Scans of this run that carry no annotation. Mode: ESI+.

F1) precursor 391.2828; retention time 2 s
- STRONG: 113.029 148.931 279.105
- WEAK: 71.095 166.953 261.127 373.002

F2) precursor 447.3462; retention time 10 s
- STRONG: 141.037 289.048 307.130
- WEAK: 99.051 140.118 148.974 287.863 343.870 387.235 403.878 405.785 428.852 429.497 430.393 431.150

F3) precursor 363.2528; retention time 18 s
- STRONG: 247.048
- WEAK: 99.056 148.936 162.846 265.104 302.973 318.887 321.862 344.892 345.911 346.713

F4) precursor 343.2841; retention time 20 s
- STRONG: 119.004 231.173 325.198
- WEAK: 101.048 105.081 162.951 203.098 222.976 240.221 243.101 256.824 263.262 281.003 283.294 284.792 297.038 298.365 299.274 302.788 315.110 326.073 326.924

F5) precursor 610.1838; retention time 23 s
- STRONG: 221.084 285.009 355.070
- WEAK: 149.045 167.055 225.044 239.095 266.997 281.051 299.061 344.977 400.984 415.037 418.995

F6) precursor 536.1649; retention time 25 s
- STRONG: 149.045 281.051 299.061 344.976 415.036
- WEAK: 147.065 167.055 221.084 223.063 225.043 239.095 326.964 341.017 355.070 359.028 476.872

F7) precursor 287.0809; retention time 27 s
- STRONG: 177.051
- WEAK: 227.137 243.127 269.080 270.160

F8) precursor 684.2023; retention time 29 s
- STRONG: 149.044 221.084 225.042 285.009 341.017 359.028
- WEAK: 92.010 100.039 167.056 219.023 239.094 266.998 270.068 281.049 299.062 314.841 322.284 324.983 355.069 400.983 541.411 657.391

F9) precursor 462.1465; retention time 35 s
- STRONG: 445.024
- WEAK: 307.207 350.153 398.804 401.822 402.949 404.011 413.802 417.907 418.905 420.165 420.771 443.829 454.016

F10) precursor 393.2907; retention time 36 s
- STRONG: 149.054 149.994 151.075 279.178 280.248 281.222 375.062 375.907
- WEAK: 113.079 114.113 167.128 263.187 277.171 296.260 333.122 334.943 348.973 349.931 351.026 352.022 352.911 357.234

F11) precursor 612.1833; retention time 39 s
- STRONG: 355.070 356.070 357.067
- WEAK: 149.045 209.205 221.084 223.081 239.095 241.092 261.300 281.050 283.047 285.010 286.011 287.007 299.060 301.058 346.971 369.876 402.984 417.034 432.989

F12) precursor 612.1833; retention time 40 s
- STRONG: 355.063 356.047 357.041
- WEAK: 221.091 267.118 269.056 280.904 282.240 283.017 371.179 373.154 417.134 505.015 551.813 552.771 556.437 568.365 577.203 579.233 593.922 594.855 603.981

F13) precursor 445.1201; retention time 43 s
- STRONG: 426.941 429.133
- WEAK: 241.152 260.952 325.021 341.100 343.059 355.163 362.695 365.323 373.045 383.007 396.979 400.813 403.813 408.872 428.155 437.293

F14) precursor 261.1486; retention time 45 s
- STRONG: 216.886 219.829 243.049 243.999
- WEAK: 126.050 149.018 154.998 177.217 187.118 189.139 190.146 199.031 200.966 205.194 207.234 215.116 217.818 223.250 225.199 230.005 231.139 233.161

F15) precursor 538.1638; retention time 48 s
- STRONG: 505.042 521.116
- WEAK: 281.014 282.107 283.045 478.766 493.794 495.679 496.727 519.184 520.223 522.018

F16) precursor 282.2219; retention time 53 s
- STRONG: 247.145 264.173 265.213
- WEAK: 123.099 125.134 137.086 142.117 149.174 156.150 157.176 166.098 176.125 177.128 193.105 195.017 222.157 223.157 226.131 236.212 237.953 240.089 240.823

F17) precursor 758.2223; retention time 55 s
- STRONG: 280.959 355.032 429.067 503.137
- WEAK: 221.003 341.047 346.066 415.016 604.569 621.974 653.078 663.922 666.078 673.905 694.958 698.265 714.574 726.624 739.702 740.688 741.373 749.116

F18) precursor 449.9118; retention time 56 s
- STRONG: 408.786 431.876 432.965
- WEAK: 207.131 308.126 319.983 351.827 364.872 371.287 372.928 386.160 387.071 388.210 390.057 404.138 405.674 413.954 415.369 422.764 431.222 433.700 434.314

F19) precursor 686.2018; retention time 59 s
- STRONG: 429.079 430.062 431.091
- WEAK: 221.071 280.983 341.024 342.114 343.033 355.218 356.133 357.172 371.169 446.500 447.318 623.649 625.551 626.277 641.728 653.347 667.917 668.964 677.804

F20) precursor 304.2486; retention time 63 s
- STRONG: 113.095 213.060 262.943 286.152 287.133
- WEAK: 69.047 151.061 209.074 215.133 230.111 237.956 241.298 244.020 274.850 277.999

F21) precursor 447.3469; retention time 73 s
- STRONG: 141.061 289.064 307.093
- WEAK: 149.102 293.170 308.185 362.758 387.118 388.067 389.118 402.935 403.895 405.925 406.905 429.131 429.836 431.018

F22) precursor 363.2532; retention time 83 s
- STRONG: 99.060 247.027
- WEAK: 148.918 265.070 303.001 318.818 321.788 344.861 346.074

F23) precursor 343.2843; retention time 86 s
- STRONG: 231.060 243.023 324.931
- WEAK: 101.090 119.005 142.919 163.196 191.091 203.054 240.239 247.188 266.834 280.931 283.063 297.211 298.789 300.055 301.918 302.967 313.125 325.990 326.800

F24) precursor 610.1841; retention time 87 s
- STRONG: 221.084 285.009 355.070
- WEAK: 149.045 167.055 239.095 266.999 281.050 299.061 344.976 400.983 415.037 418.995

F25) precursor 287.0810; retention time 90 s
- STRONG: 177.052
- WEAK: 177.930 187.010 224.999 243.233 245.943 259.302 269.202 270.162

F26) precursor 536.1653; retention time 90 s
- STRONG: 149.045 281.051 299.061 415.036
- WEAK: 147.065 167.055 221.084 223.063 225.042 239.094 326.966 341.017 344.977 359.028

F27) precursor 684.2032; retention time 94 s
- STRONG: 149.044 221.084 225.042 341.017 355.069 359.028 429.087
- WEAK: 110.996 159.150 167.057 186.004 192.123 223.062 239.094 246.267 281.050 285.010 299.060 338.730 400.985 573.639 586.239

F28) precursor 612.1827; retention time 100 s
- STRONG: 221.083 355.070 356.071 357.067
- WEAK: 149.044 222.083 223.079 239.094 241.088 281.050 283.051 285.009 287.005 299.060 300.061 301.061 311.706 402.983 417.036 420.995 447.806 471.415

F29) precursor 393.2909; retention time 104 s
- STRONG: 113.111 148.953 150.059 280.139 281.119 374.985 375.995
- WEAK: 114.132 151.103 169.039 263.293 279.218 306.907 307.972 332.869 347.397 348.865 351.973 352.862 356.971 357.924 383.702

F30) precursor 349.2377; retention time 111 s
- STRONG: 149.056 233.146 247.142 251.224 331.089 331.936
- WEAK: 57.072 124.874 136.058 191.094 205.230 231.190 232.167 265.087 280.710 289.145 290.947 303.025 304.877 305.850 332.883 340.766

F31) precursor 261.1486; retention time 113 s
- STRONG: 216.900 217.859 219.849 243.087 243.961
- WEAK: 97.013 100.961 128.954 133.048 141.059 159.090 160.824 173.122 177.161 198.851 201.130 205.130 215.104 218.993 220.801 233.141 237.988

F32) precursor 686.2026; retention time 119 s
- STRONG: 429.165 430.194 431.180
- WEAK: 220.962 297.081 300.932 341.019 342.858 355.129 356.186 357.037 371.007 447.132 577.750 605.697 625.084 626.650 641.775 656.230 667.641 668.374 669.093

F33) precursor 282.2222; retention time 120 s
- STRONG: 247.128 264.166 265.187
- WEAK: 123.034 124.998 137.135 141.948 143.980 163.187 166.091 169.077 195.085 198.204 204.135 210.188 211.213 212.101 224.257 237.178 237.935 238.869 246.242

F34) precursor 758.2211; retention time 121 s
- STRONG: 280.987 429.084 503.091
- WEAK: 221.004 299.104 341.036 355.165 370.350 415.112 502.169 503.923 618.192 638.381 670.807 672.934 695.626 697.857 698.751 714.277 721.812 740.081 741.170

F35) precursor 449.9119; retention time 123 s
- STRONG: 431.831 432.743
- WEAK: 109.872 149.997 265.069 281.183 313.299 314.019 336.063 364.718 377.036 388.835 389.988 390.943 391.931 405.940 408.696 419.933 422.757 426.774 431.103 441.461

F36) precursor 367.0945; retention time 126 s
- STRONG: 308.978 340.055
- WEAK: 117.159 175.139 233.188 251.258 324.119 325.931 331.258 349.085 350.052

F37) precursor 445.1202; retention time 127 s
- STRONG: 426.974 429.088
- WEAK: 209.131 333.168 341.055 362.938 368.843 381.720 384.946 386.860 400.946 402.065 402.671 408.792 415.185 427.962 436.832

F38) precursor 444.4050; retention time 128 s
- STRONG: 384.027 426.014 427.053
- WEAK: 241.172 285.072 338.941 355.054 358.850 363.944 368.420 372.195 380.976 385.014 385.951 399.267 400.061 401.871 402.899 408.087 412.252 417.788 430.651

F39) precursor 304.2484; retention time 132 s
- STRONG: 259.935 262.928 286.077 287.105
- WEAK: 113.099 143.883 164.878 190.022 206.205 207.067 215.158 229.278 230.170 241.275 241.970 256.113 258.805 268.992 272.330 287.911

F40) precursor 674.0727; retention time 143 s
- STRONG: 277.012 323.019 369.005
- WEAK: 142.032 162.993 170.027 192.966 219.977 222.935 235.985 245.059 248.976 249.016 251.032 266.990 279.027 295.022 305.973 306.981 322.986 324.007 370.013

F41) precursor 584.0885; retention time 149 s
- STRONG: 369.190 454.340 511.124 566.371 574.644
- WEAK: 173.074 333.099 334.205 351.184 367.120 368.338 405.066 455.152 471.822 487.845 496.297 509.182 546.408 551.836 561.195 565.327 567.174

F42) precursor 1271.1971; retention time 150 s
- STRONG: 1068.125
- WEAK: 428.783 524.437 636.057 664.131 698.331 785.492 867.200 942.216 993.079 1075.246 1090.504 1104.911 1131.471 1136.140 1212.281 1227.338 1239.685 1245.453 1260.423 1262.194 1264.365

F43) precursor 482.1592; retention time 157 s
- STRONG: 147.972 335.041
- WEAK: 130.007 159.994 267.031 322.180 323.128 336.211 353.195 407.182 425.155 438.232 450.242 463.379 464.252 465.180

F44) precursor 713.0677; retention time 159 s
- STRONG: 390.993 444.186 445.824 447.657 497.356 498.844 501.120 583.239 615.107 669.097 677.710 684.257 694.550 695.405
- WEAK: 340.156 388.664 392.867 500.148 613.285 677.054 679.606 696.274

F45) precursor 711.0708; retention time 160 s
- STRONG: 403.306 443.856 692.266 693.426 694.438
- WEAK: 391.046 392.871 442.256 495.268 496.983 498.518 508.278 564.156 580.666 582.256 655.287 663.039 666.546 667.267 675.473 678.550 688.994

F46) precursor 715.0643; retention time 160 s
- STRONG: 504.271 552.026 553.012 697.318
- WEAK: 406.025 447.797 499.328 500.600 505.321 556.023 568.013 585.454 586.245 590.063 640.903 645.515 670.369 671.210 683.375 687.338 696.462 706.276

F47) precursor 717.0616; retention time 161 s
- STRONG: 587.414 698.310 699.373 708.186
- WEAK: 504.304 505.363 506.410 514.472 528.370 570.250 588.373 594.441 623.103 653.540 659.326 674.838 680.878 683.409 684.263 685.273 700.483 707.374

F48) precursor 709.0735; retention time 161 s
- STRONG: 523.294 579.401 653.231 654.835 665.339 690.440 691.367
- WEAK: 517.470 562.283 580.317 594.392 608.969 610.940 615.215 621.526 663.374 673.438 684.176 692.215 699.336 700.249 704.799

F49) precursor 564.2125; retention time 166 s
- STRONG: 116.033 405.136 417.136 435.126 439.012 449.234 529.307 546.086 547.388 555.103 559.158
- WEAK: 304.156 404.202 434.403 459.327 477.539 481.782 530.148 531.175 532.259 536.476 559.790

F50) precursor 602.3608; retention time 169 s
- STRONG: 317.286 342.192 407.354 556.379 558.206 563.618 579.771 584.442 585.518
- WEAK: 173.083 265.240 267.256 286.336 356.306 359.125 469.294 470.287 477.139 500.250 545.589 578.400 598.258

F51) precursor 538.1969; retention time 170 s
- STRONG: 90.055 393.086 511.069
- WEAK: 114.091 116.070 337.024 449.149 495.038 497.073 529.080

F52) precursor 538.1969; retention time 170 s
- STRONG: 511.084
- WEAK: 347.073 359.071 367.425 409.156 412.897 422.877 449.283 481.327 512.159 520.360 538.193

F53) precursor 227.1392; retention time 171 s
- STRONG: 183.128 209.122
- WEAK: 113.115 127.157 149.192 150.094 152.971 167.171 171.083 181.157 194.994 197.187 199.038 210.161

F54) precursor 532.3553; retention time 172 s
- STRONG: 487.263
- WEAK: 401.167 403.278 405.081 407.088 431.297 441.104 453.741 488.274 490.950 514.193 515.109 517.030 518.024 523.553

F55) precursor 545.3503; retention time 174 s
- STRONG: 489.292 527.418
- WEAK: 198.203 233.119 322.246 329.675 341.418 389.437 398.383 399.263 414.321 416.255 429.194 465.116 484.106 487.367 513.625 528.267 532.701 535.942 537.118 539.112

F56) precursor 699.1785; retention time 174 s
- STRONG: 126.022 393.086 449.149
- WEAK: 114.091 116.070 141.829 160.882 252.291 266.981 271.866 411.905 573.659 606.506

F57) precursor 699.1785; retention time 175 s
- STRONG: 574.170 662.670 663.602 679.934
- WEAK: 358.320 359.212 414.154 416.332 417.257 575.293 625.542 627.850 654.503 667.901 673.211 674.046 677.277 681.238 682.476 686.089 693.142 696.052

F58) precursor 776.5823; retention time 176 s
- STRONG: 591.645 758.365
- WEAK: 228.257 452.297 454.267 519.715 551.608 620.672 678.415 687.616 692.899 716.550 730.775 741.551 747.179 759.745 762.004 765.603 766.563 767.197 771.633 773.218

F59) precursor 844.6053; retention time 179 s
- STRONG: 659.586 844.614
- WEAK: 183.951 302.074 319.356 411.186 479.121 562.376 585.233 587.588 588.765 593.279 596.247 670.421 672.065 784.460 801.574 817.453 826.395 827.341 829.578 838.599

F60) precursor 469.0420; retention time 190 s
- STRONG: 104.992 140.068 141.071 160.034 162.050 176.066 329.172
- WEAK: 134.019 135.003 141.011 177.069 186.995 210.050 216.022 225.034 259.071 265.984 271.030 285.063 287.060 355.043 387.086

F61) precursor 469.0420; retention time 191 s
- STRONG: 386.946
- WEAK: 291.251 293.144 305.155 324.027 332.128 337.053 338.095 339.131 351.968 353.063 357.117 358.068 388.006 400.086 401.865 403.154 407.964 410.055 410.973 413.071 461.984

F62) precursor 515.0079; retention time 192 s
- STRONG: 104.992 186.995 268.998

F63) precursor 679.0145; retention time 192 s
- STRONG: 186.995 268.998
- WEAK: 104.992

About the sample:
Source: Homo sapiens
MS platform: LTQ Orbitrap Velos
This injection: treatment: mock infection; method: lipidomics LC-MS/MS, positive mode, C18 column, LTQ Orbitrap Velos; strain: Calu-3; material: cultured lung cells, lipid extract; time: 36 h; extract: MPLEx chloroform/methanol, organic phase (lipids)
Study: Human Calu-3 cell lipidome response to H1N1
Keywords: omics, lipidomics, H7N9
Repository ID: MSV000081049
